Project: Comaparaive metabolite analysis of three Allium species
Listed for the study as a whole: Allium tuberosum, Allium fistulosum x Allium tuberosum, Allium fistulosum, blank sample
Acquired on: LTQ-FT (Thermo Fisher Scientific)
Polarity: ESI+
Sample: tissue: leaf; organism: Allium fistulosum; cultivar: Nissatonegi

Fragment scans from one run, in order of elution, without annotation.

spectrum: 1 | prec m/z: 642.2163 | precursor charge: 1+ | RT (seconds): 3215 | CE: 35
Mass	INTENSITY
207.090	137
223.169	201
267.114	318
281.090	133
355.050	837
370.947	1000
429.093	398
444.961	432
583.435	159
623.315	151

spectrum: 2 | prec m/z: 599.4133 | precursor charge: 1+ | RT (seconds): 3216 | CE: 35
Mass	INTENSITY
209.268	72
221.222	219
299.282	62
364.364	57
391.230	64
415.343	51
441.444	63
507.306	1000
563.389	83
581.440	320

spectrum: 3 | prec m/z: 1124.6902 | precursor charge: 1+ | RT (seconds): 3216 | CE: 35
Mass	INTENSITY
994.585	50
995.626	74
1037.690	25
1038.641	33
1065.672	590
1066.640	1000
1067.621	58
1096.628	38
1105.663	159
1106.676	239

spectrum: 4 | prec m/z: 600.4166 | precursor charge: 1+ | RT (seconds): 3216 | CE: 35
Mass	INTENSITY
221.170	183
281.131	70
377.367	65
391.369	75
441.368	73
507.352	1000
508.432	295
563.359	78
581.389	480
582.453	174

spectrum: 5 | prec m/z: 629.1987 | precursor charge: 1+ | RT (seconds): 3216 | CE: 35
Mass	INTENSITY
220.998	61
327.260	59
370.805	56
415.333	1000
416.373	114
429.197	64
503.016	44
529.983	85
610.392	186
611.375	352

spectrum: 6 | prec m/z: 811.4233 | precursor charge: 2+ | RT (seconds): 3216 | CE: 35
Mass	INTENSITY
665.799	70
680.096	438
681.003	79
722.697	92
736.583	1000
737.597	161
788.118	178
1065.420	75
1164.550	154
1165.545	89

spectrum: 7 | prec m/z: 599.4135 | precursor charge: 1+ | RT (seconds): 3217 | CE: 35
Mass	INTENSITY
209.096	73
221.191	186
233.223	52
281.330	60
299.306	56
377.287	48
441.255	66
507.300	1000
563.342	69
581.417	322

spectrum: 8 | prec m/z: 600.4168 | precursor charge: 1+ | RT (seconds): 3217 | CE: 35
Mass	INTENSITY
209.173	62
221.086	176
364.238	60
377.221	63
441.380	74
507.350	1000
508.356	271
563.405	79
581.345	496
582.434	191

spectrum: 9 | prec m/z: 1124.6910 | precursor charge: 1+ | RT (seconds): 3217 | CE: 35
Mass	INTENSITY
994.562	51
995.582	71
1037.692	30
1038.681	31
1065.645	628
1066.637	1000
1067.661	52
1096.700	36
1105.648	144
1106.672	268

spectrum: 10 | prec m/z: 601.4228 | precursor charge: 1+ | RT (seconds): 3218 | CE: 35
Mass	INTENSITY
221.148	142
222.163	100
378.276	68
392.257	65
507.513	297
508.390	1000
509.391	231
564.458	120
582.385	646
583.479	146

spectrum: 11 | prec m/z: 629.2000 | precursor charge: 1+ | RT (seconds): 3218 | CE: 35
Mass	INTENSITY
254.224	52
415.160	1000
415.986	79
417.099	65
476.927	78
582.452	102
593.267	66
596.648	53
610.456	301
611.395	234

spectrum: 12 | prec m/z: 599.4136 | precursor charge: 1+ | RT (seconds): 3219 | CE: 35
Mass	INTENSITY
209.196	49
221.058	188
281.224	80
299.264	56
377.370	51
391.350	56
441.236	51
489.362	66
507.351	1000
581.427	315
